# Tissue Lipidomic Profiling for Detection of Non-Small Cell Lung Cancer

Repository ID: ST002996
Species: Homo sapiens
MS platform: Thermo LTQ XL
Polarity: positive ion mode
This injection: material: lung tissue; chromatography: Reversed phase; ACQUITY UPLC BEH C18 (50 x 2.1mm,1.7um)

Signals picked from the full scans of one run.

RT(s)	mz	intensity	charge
20	256.263	1.4e6	-
28	147.075	5.2e6	-
30	146.116	4.0e6	-
30	207.012	4.0e6	-
30	150.057	4.0e6	-
30	158.039	3.7e6	-
30	141.101	2.9e6	-
30	136.047	2.9e6	-
32	163.114	5.1e6	-
32	181.008	4.8e6	-
32	321.128	4.4e6	-
32	204.126	3.3e6	-
32	200.066	3.3e6	-
32	541.256	3.0e6	-
34	347.179	3.4e6	-
36	345.220	4.0e6	-
36	144.100	3.5e6	-
36	120.064	2.6e6	-
36	246.167	2.6e6	-
38	147.111	4.9e6	-
38	290.265	4.8e6	-
38	444.303	4.7e6	-
38	398.236	4.5e6	-
38	152.055	3.4e6	-
41	130.085	4.6e6	-
41	114.090	4.5e6	-
43	294.239	4.9e6	-
43	156.075	4.1e6	-
43	460.264	3.9e6	-
43	134.062	2.8e6	-
43	151.060	2.5e6	-
45	329.226	4.3e6	-
45	158.152	3.8e6	-
55	546.394	4.6e6	-
55	558.290	3.4e6	-
57	252.266	4.5e6	-
57	502.369	4.1e6	-
57	342.369	3.1e6	-
59	313.270	4.9e6	-
59	412.337	3.3e6	-
61	326.302	3.7e6	-
63	502.310	4.7e6	-
63	416.369	3.7e6	-
82	314.339	3.2e6	-
82	103.111	2.7e6	-
82	130.158	2.6e6	-
84	336.323	5.1e6	-
90	328.318	5.2e6	-
90	270.313	4.2e6	-
90	562.322	2.7e6	-
92	546.348	3.9e6	-
92	372.343	2.8e6	-
94	123.054	3.0e6	-
96	550.381	4.8e6	-
96	247.239	3.5e6	-
96	304.258	3.2e6	-
98	151.060	2.8e6	-
98	301.290	2.8e6	-
108	103.111	3.6e6	-
118	130.158	4.4e6	-
125	567.579	5.2e6	1
125	325.319	3.8e6	-
126	407.330	2.2e6	-
130	716.395	4.8e6	-
130	293.282	2.7e6	-
135	162.112	2.4e6	-
138	645.626	2.4e6	-
141	137.045	2.2e6	-
143	132.101	2.7e6	-
143	593.440	2.6e6	-
144	371.315	3.7e6	-
148	103.112	3.3e6	-
153	622.442	2.7e6	-
156	538.422	4.0e6	-
159	137.045	1.8e6	-
160	490.424	5.1e6	-
161	494.359	4.7e6	-
162	102.128	3.4e6	-
162	385.349	3.3e6	-
162	521.117	3.3e6	-
164	172.133	2.4e6	-
165	130.159	3.7e6	-
166	590.453	3.6e6	-
169	137.045	2.4e6	-
171	484.435	5.0e6	-
178	586.465	3.3e6	-
180	151.061	1.9e6	-
188	774.559	4.4e6	-
193	816.569	4.0e6	-
194	103.112	4.2e6	-
197	368.424	2.4e6	-
203	786.524	4.7e6	-
207	335.257	4.1e6	-
209	798.560	4.0e6	-
209	800.575	3.0e6	-
214	385.272	3.6e6	-
216	548.406	4.5e6	-
216	552.195	4.5e6	-
217	726.503	3.9e6	-
217	819.513	3.7e6	-
